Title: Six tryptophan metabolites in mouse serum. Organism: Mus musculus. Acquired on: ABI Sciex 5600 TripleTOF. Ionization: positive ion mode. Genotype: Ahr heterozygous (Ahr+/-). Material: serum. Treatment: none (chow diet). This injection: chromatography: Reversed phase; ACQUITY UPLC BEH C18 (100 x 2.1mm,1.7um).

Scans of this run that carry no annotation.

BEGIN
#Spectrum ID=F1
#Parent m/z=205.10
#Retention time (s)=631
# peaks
"189.0703","10000"|"93.0703","8420"|"190.0902","4009"
END

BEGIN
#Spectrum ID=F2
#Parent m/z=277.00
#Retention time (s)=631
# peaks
"174.9604","10000"|"110.9987","8945"|"191.9873","4719"|"139.0051","1235"|"60.0800","850"|
"75.0222","823"|"126.0167","166"|"74.0153","118"|"86.9977","103"
END

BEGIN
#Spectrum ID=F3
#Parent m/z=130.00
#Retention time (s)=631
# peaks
"84.0464","10000"
END

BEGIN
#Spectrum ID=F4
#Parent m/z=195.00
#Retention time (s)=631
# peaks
"180.0853","10000"|"165.0643","5127"|"112.0035","2534"|"179.0821","2493"|"163.0767","2038"|
"177.9640","1420"|"113.9921","1136"
END

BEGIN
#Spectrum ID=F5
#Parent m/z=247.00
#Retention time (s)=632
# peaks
"229.1494","10000"|"171.1010","8600"|"187.1078","3271"|"229.1656","1810"|"187.1465","1635"|
"125.0618","1337"|"124.0866","1332"
END

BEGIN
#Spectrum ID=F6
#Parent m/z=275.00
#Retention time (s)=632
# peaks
"79.0508","10000"|"194.9493","6729"|"149.1318","5889"|"119.0867","5259"|"91.0544","3066"
END

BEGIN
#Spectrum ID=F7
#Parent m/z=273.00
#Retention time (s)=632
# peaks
"255.1607","10000"|"83.0459","9126"|"145.0999","9048"|"169.0823","6514"|"81.0634","5635"|
"91.0548","5376"|"186.1331","5127"|"55.0538","4646"|"133.1036","2888"|"123.0776","2778"|
"105.0704","1283"
END

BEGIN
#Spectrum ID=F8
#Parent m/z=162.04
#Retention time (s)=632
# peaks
"73.0280","10000"|"116.0674","4031"|"70.0665","1790"|"79.0558","475"
END

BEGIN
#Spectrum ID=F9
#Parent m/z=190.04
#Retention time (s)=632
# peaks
"126.0249","10000"
END

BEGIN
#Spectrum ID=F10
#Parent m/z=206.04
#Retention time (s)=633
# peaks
"160.0990","10000"
END

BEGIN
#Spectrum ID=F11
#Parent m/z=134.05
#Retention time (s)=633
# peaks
"73.0279","10000"
END

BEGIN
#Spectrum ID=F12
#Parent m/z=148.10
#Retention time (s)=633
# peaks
"148.0828","10000"
END

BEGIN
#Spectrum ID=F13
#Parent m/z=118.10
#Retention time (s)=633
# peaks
"58.0648","10000"|"59.0741","3081"|"72.9351","1154"|"71.9278","955"|"89.9379","854"
END

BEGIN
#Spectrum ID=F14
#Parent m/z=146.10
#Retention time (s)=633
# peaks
"100.9261","10000"
END

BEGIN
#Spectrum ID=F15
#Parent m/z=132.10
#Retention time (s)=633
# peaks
"62.9262","10000"
END

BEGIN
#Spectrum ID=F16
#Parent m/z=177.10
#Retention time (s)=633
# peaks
"149.0237","10000"|"131.0850","5627"|"107.0865","4521"|"91.0543","4168"|"151.0546","4026"|
"121.0276","3604"|"65.0376","2642"
END

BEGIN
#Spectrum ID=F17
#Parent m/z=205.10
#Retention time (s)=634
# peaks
"205.1018","10000"|"149.0205","6556"|"117.0719","5810"|"131.0881","3688"
END

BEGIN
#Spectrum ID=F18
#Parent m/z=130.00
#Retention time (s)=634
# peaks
"84.0405","10000"
END

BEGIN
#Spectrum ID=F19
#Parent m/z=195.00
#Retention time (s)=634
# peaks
"165.0718","10000"|"179.0799","9722"|"163.0775","6628"|"149.1325","5070"|"95.0470","3036"|
"177.0893","2763"|"167.0691","2683"|"67.0611","2550"|"95.0532","2023"
END

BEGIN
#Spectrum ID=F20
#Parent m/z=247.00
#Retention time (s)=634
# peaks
"229.1405","10000"|"171.0985","2633"|"125.0915","2283"|"219.0859","1084"|"143.0750","657"|
"55.0539","543"|"95.0848","357"|"205.1038","262"
END

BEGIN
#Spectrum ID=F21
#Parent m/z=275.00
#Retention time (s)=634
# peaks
"165.1063","10000"|"155.0756","9695"|"171.1155","7638"|"126.0194","6553"|"107.0874","4028"|
"257.1734","3121"|"177.9403","2596"|"171.1026","2546"
END

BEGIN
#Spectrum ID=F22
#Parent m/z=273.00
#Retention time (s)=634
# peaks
"255.1573","10000"|"123.0780","9976"|"95.0833","7153"|"151.0714","6048"|"83.0467","3261"|
"81.0684","3222"|"95.0773","2616"|"169.0931","2326"|"55.0537","1327"
END

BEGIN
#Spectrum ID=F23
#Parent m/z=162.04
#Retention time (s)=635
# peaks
"73.0278","10000"|"116.0726","9551"|"134.0686","1913"|"70.0660","1383"
END

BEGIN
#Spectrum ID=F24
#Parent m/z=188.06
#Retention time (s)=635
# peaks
"117.0575","10000"
END

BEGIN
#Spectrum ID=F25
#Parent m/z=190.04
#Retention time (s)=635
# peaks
"190.0716","10000"|"189.0670","997"
END

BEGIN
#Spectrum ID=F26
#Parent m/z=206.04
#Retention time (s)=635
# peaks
"206.1385","10000"
END

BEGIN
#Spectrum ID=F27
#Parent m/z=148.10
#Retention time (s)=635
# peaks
"148.0942","10000"|"148.1114","10000"
END

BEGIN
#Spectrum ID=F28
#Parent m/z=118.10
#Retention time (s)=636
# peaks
"58.0645","10000"|"59.0727","2538"|"72.9377","899"|"55.9345","429"|"57.8884","146"
END

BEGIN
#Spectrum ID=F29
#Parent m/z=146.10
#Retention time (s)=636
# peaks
"59.9278","10000"
END

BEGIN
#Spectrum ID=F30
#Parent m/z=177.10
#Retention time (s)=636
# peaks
"151.0529","10000"|"149.0209","6875"|"131.0814","4299"|"77.0345","3296"|"65.0374","1514"
END
